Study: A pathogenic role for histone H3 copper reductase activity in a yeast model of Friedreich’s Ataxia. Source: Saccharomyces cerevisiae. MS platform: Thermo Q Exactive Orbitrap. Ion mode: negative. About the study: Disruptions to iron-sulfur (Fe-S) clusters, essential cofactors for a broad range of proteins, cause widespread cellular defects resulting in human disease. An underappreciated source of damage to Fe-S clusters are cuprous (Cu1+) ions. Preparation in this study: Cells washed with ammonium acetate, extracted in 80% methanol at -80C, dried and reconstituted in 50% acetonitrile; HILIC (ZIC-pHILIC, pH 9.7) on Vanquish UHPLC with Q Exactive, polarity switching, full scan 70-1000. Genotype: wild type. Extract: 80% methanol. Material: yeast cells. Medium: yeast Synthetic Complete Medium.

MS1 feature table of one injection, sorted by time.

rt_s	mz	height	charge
238	112.9700	1.3e5	-
238	321.0987	9.8e4	-
238	254.1266	7.2e4	-
241	462.1717	1.4e6	-
241	355.0442	8.6e5	-
241	164.0568	3.8e5	-
241	133.0439	3.8e5	-
241	133.0328	3.4e5	-
241	302.1043	2.9e5	-
241	276.1126	1.9e5	-
241	243.0799	1.4e5	-
241	350.1821	1.4e5	-
241	305.0982	1.4e5	-
241	326.1235	1.3e5	-
241	133.0283	1.2e5	-
241	391.1281	9.9e4	-
241	251.0391	9.3e4	-
241	127.0386	9.2e4	-
241	225.0757	8.3e4	-
241	210.0872	7.4e4	-
241	180.0402	5.1e4	-
244	190.0166	1.1e6	1
244	431.1770	8.6e5	1
244	277.1093	7.9e5	-
244	148.0058	7.0e5	-
244	235.0711	3.7e5	-
244	461.1880	2.8e5	-
244	133.0532	2.8e5	-
244	164.0949	2.6e5	-
244	110.9565	2.6e5	-
244	164.1277	2.0e5	-
244	385.1048	1.9e5	-
244	164.0613	1.8e5	-
244	464.1875	1.8e5	-
244	164.0815	1.4e5	-
244	133.0909	1.4e5	-
244	164.0845	1.1e5	-
244	383.2400	1.0e5	-
244	174.0547	9.2e4	-
244	179.0549	6.1e4	-
247	209.0477	1.2e6	1
247	417.1615	1.0e6	1
247	304.1504	7.2e5	1
247	164.0626	5.4e5	-
247	434.0861	4.6e5	-
247	164.0472	4.3e5	-
247	453.1170	2.6e5	-
247	300.1554	2.2e5	-
247	390.1146	2.1e5	-
247	164.0984	2.0e5	-
247	479.1420	1.9e5	-
247	231.0435	1.4e5	-
247	387.1210	1.1e5	-
247	385.2557	1.1e5	-
247	348.0674	9.5e4	-
247	436.1019	9.1e4	-
247	234.0432	7.3e4	-
250	135.0647	1.3e6	-
250	279.0380	1.2e6	1
250	488.1983	1.0e6	1
250	497.1988	1.0e6	1
250	286.0672	9.0e5	1
250	261.1083	7.1e5	-
250	232.0864	4.5e5	-
250	192.0653	3.9e5	-
250	518.2086	3.4e5	1
250	165.0676	2.9e5	-
250	105.0178	2.4e5	-
250	392.0759	2.4e5	-
250	525.1820	2.1e5	-
250	459.1721	1.9e5	-
250	112.0389	1.8e5	-
250	489.1461	1.6e5	-
250	178.0165	1.5e5	-
250	571.1528	1.4e5	-
250	499.2149	1.3e5	-
250	492.1456	1.2e5	-
250	505.1777	1.2e5	-
250	271.0565	1.2e5	-
250	552.2294	1.0e5	-
250	204.0324	1.0e5	-
250	112.0155	9.7e4	-
250	429.1613	9.1e4	-
250	281.9908	8.5e4	-
250	520.1701	7.8e4	-
250	436.1924	6.9e4	-
250	415.0651	6.9e4	-
253	410.1559	7.1e5	1
253	142.0494	6.9e5	-
253	288.0829	6.5e5	1
253	174.0394	5.6e5	-
253	416.1298	5.3e5	1
253	147.0283	4.6e5	-
253	164.0146	4.2e5	-
253	164.0760	3.6e5	-
253	461.1512	3.5e5	1
253	263.0700	3.3e5	-
253	443.1058	3.1e5	-
253	449.1335	2.9e5	-
253	129.0178	2.8e5	-
